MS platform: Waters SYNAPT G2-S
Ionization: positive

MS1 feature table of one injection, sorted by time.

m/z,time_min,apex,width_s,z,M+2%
673.487,9.04,2.4e3,26,-,-
778.045,9.04,2.4e3,51,-,-
165.139,9.04,2.3e3,45,-,-
579.862,9.04,2.2e3,19,-,-
409.181,9.04,2.1e3,9,-,-
639.901,9.04,2.1e3,26,-,-
821.572,9.04,2.0e3,14,-,-
645.902,9.04,2.0e3,11,-,-
298.347,9.04,1.8e3,15,-,-
1128.682,9.04,1.7e3,13,-,-
739.570,9.08,3.1e3,11,-,-
426.218,9.08,3.0e3,26,-,-
595.371,9.08,2.8e3,121,-,-
996.604,9.08,2.7e3,124,-,-
443.303,9.08,2.4e3,24,-,-
501.340,9.08,2.3e3,9,-,-
214.089,9.08,2.3e3,13,-,-
381.251,9.08,2.3e3,10,-,-
533.387,9.08,2.2e3,23,-,-
382.113,9.08,2.2e3,19,-,-
573.358,9.08,2.0e3,11,-,-
97.076,9.08,1.9e3,11,-,-
680.618,9.08,1.9e3,15,-,-
776.559,9.08,1.9e3,11,-,-
182.063,9.08,1.8e3,13,-,-
729.589,9.08,1.8e3,11,-,-
638.608,9.11,3.0e3,40,-,-
737.545,9.11,2.7e3,13,-,-
604.355,9.11,2.6e3,123,-,-
548.900,9.11,2.3e3,13,-,-
475.325,9.11,2.2e3,43,-,-
250.178,9.11,1.9e3,11,-,-
512.414,9.11,1.9e3,11,-,-
727.951,9.11,1.8e3,24,-,-
617.886,9.11,1.8e3,15,-,-
570.913,9.16,2.3e3,11,-,-
168.150,9.16,2.2e3,36,-,-
548.612,9.19,2.3e3,36,-,-
765.484,9.23,2.5e3,19,-,-
1185.849,9.23,2.3e3,15,-,-
503.329,9.26,2.5e3,68,-,-
509.457,9.26,2.4e3,58,-,-
1170.856,9.26,2.3e3,27,-,-
441.323,9.30,2.0e3,13,-,-
1085.661,9.30,1.6e3,25,-,-
929.667,9.33,2.7e3,27,-,-
848.515,9.36,2.6e3,143,-,-
349.183,9.36,2.4e3,25,-,-
1097.797,9.36,2.2e3,104,-,-
764.542,9.43,2.3e3,17,-,-
783.571,9.48,2.7e3,11,-,-
672.533,9.48,2.7e3,15,-,-
751.521,9.48,2.4e3,11,-,-
256.264,9.48,2.1e3,56,-,-
758.567,9.51,2.9e3,27,-,-
799.557,9.51,2.8e3,185,-,-
535.470,9.51,2.7e3,69,-,-
561.449,9.51,2.4e3,32,-,-
303.305,9.51,2.2e3,17,-,-
367.334,9.51,2.2e3,36,-,-
766.530,9.55,3.1e3,16,-,-
763.468,9.55,2.9e3,19,-,-
771.047,9.55,2.5e3,21,-,-
425.326,9.55,2.0e3,40,-,-
283.282,9.55,2.0e3,24,-,-
296.295,9.55,1.9e3,23,-,-
1025.624,9.55,1.6e3,21,-,-
533.454,9.58,2.5e3,70,-,-
322.317,9.58,2.2e3,19,-,-
614.486,9.58,1.9e3,24,-,-
536.613,9.65,2.3e3,58,-,-
929.667,9.65,2.0e3,151,-,-
727.952,9.65,1.8e3,21,-,-
150.112,9.65,1.8e3,19,-,-
1156.700,9.68,2.3e3,27,-,-
548.613,9.68,2.3e3,17,-,-
908.552,9.68,2.3e3,17,-,-
601.875,9.68,2.1e3,12,-,-
512.414,9.68,2.0e3,10,-,-
661.504,9.72,2.5e3,15,-,-
1097.797,9.72,2.4e3,149,-,-
431.241,9.72,2.3e3,23,-,-
673.483,9.72,2.2e3,23,-,-
997.606,9.72,1.9e3,43,-,-
233.078,9.72,1.8e3,15,-,-
503.307,9.75,3.0e3,73,-,-
638.608,9.75,2.4e3,17,-,-
453.210,9.75,2.4e3,10,-,-
193.134,9.75,1.9e3,9,-,-
669.946,9.75,1.5e3,13,-,-
340.354,9.79,3.0e3,17,-,-
558.416,9.79,2.0e3,9,-,-
1009.745,9.79,1.9e3,17,-,-
771.478,9.79,1.8e3,15,-,-
106.037,9.79,1.6e3,17,-,-
394.302,9.83,2.4e3,15,-,-
587.868,9.83,2.3e3,75,-,-
351.254,9.83,2.0e3,25,-,-
427.283,9.83,1.9e3,17,-,-
137.096,9.83,1.6e3,11,-,-
119.069,9.83,1.5e3,25,-,-
804.491,9.87,3.1e3,75,-,-
575.465,9.87,2.8e3,79,-,-
535.335,9.87,2.7e3,21,-,-
1141.824,9.87,2.5e3,192,-,-
705.513,9.87,2.5e3,79,-,-
503.330,9.87,2.4e3,34,-,-
528.406,9.87,1.8e3,15,-,-
877.664,9.87,1.6e3,17,-,-
591.437,9.90,3.1e3,77,-,-
700.559,9.90,2.9e3,40,-,-
740.567,9.90,2.9e3,60,-,-
1068.647,9.90,2.6e3,270,-,-
794.608,9.90,2.5e3,8,-,-
691.492,9.90,2.5e3,47,-,-
547.469,9.90,2.1e3,17,-,-
333.147,9.90,2.0e3,15,-,-
622.444,9.90,1.7e3,25,-,-
994.751,9.90,1.6e3,25,-,-
672.529,9.94,2.2e3,24,-,-
547.473,9.94,2.2e3,23,-,-
421.331,9.94,1.9e3,24,-,-
656.539,9.97,2.7e3,66,-,-
918.560,9.97,2.3e3,8,-,-
300.290,9.97,1.8e3,32,-,-
740.575,10.00,2.4e3,28,-,-
666.467,10.00,2.1e3,23,-,-
1145.758,10.00,2.1e3,43,-,-
566.929,10.00,2.0e3,94,-,-
821.572,10.00,2.0e3,38,-,-
684.426,10.00,1.8e3,79,-,-
596.510,10.00,1.6e3,17,-,-
750.519,10.04,2.3e3,15,-,-
105.070,10.04,1.8e3,13,-,-
800.616,10.07,3.0e3,21,-,-
613.480,10.07,2.7e3,19,-,-
1082.803,10.07,2.2e3,56,-,-
778.548,10.07,2.2e3,34,-,-
591.363,10.07,2.1e3,30,-,-
577.368,10.07,2.1e3,36,-,-
953.581,10.07,1.7e3,15,-,-
494.566,10.07,1.5e3,23,-,-
1057.703,10.11,2.0e3,25,-,-
658.509,10.11,1.6e3,21,-,-
614.485,10.15,2.0e3,38,-,-
97.076,10.15,1.9e3,15,-,-
647.934,10.19,2.1e3,38,2,-
709.495,10.19,1.9e3,54,-,-
481.262,10.19,1.7e3,11,-,-
590.426,10.22,2.4e3,51,-,-
535.902,10.22,2.3e3,110,-,-
1126.829,10.22,2.1e3,69,-,-
333.146,10.22,2.1e3,26,-,-
669.947,10.22,1.9e3,30,-,-
355.283,10.22,1.9e3,130,-,-
302.248,10.22,1.5e3,19,-,-
673.481,10.26,2.0e3,21,-,-
1170.857,10.26,1.9e3,45,-,-
483.375,10.26,1.8e3,11,-,-
749.540,10.26,1.8e3,25,-,-
741.959,10.26,1.8e3,13,-,-
864.526,10.26,1.7e3,13,-,-
340.259,10.26,1.7e3,27,-,-
411.309,10.26,1.6e3,28,-,-
820.501,10.26,1.6e3,21,-,-
558.418,10.29,2.5e3,36,-,-
535.334,10.29,2.2e3,21,-,-
1013.678,10.29,2.1e3,23,-,-
121.028,10.29,2.0e3,34,-,-
305.247,10.29,1.8e3,71,-,-
662.414,10.29,1.8e3,38,-,-
296.295,10.29,1.5e3,32,-,-
641.516,10.32,2.9e3,8,-,-
642.519,10.32,2.9e3,10,-,-
1112.673,10.32,2.3e3,226,-,-
700.557,10.32,2.3e3,17,-,-
394.330,10.32,1.8e3,51,-,-
1041.634,10.32,1.6e3,14,-,-
678.479,10.36,3.0e3,106,-,-
409.282,10.36,2.4e3,43,-,-
513.386,10.36,2.2e3,13,-,-
526.887,10.36,1.9e3,62,-,-
640.401,10.36,1.5e3,21,-,-
632.396,10.39,2.5e3,96,-,-
654.410,10.39,2.2e3,91,-,-
367.333,10.39,2.1e3,111,-,-
687.513,10.39,1.9e3,19,-,-
994.750,10.39,1.6e3,17,-,-
610.184,10.39,1.4e3,15,-,-
682.633,10.43,2.3e3,81,-,-
472.288,10.43,2.0e3,15,-,-
1172.710,10.43,1.8e3,51,-,-
543.341,10.43,1.7e3,11,-,-
106.037,10.43,1.6e3,15,-,-
639.495,10.46,2.5e3,34,-,-
758.565,10.46,2.4e3,30,-,-
474.862,10.46,1.7e3,43,-,-
641.591,10.46,1.5e3,24,-,-
331.214,10.51,2.1e3,45,-,-
921.690,10.51,1.7e3,43,-,-
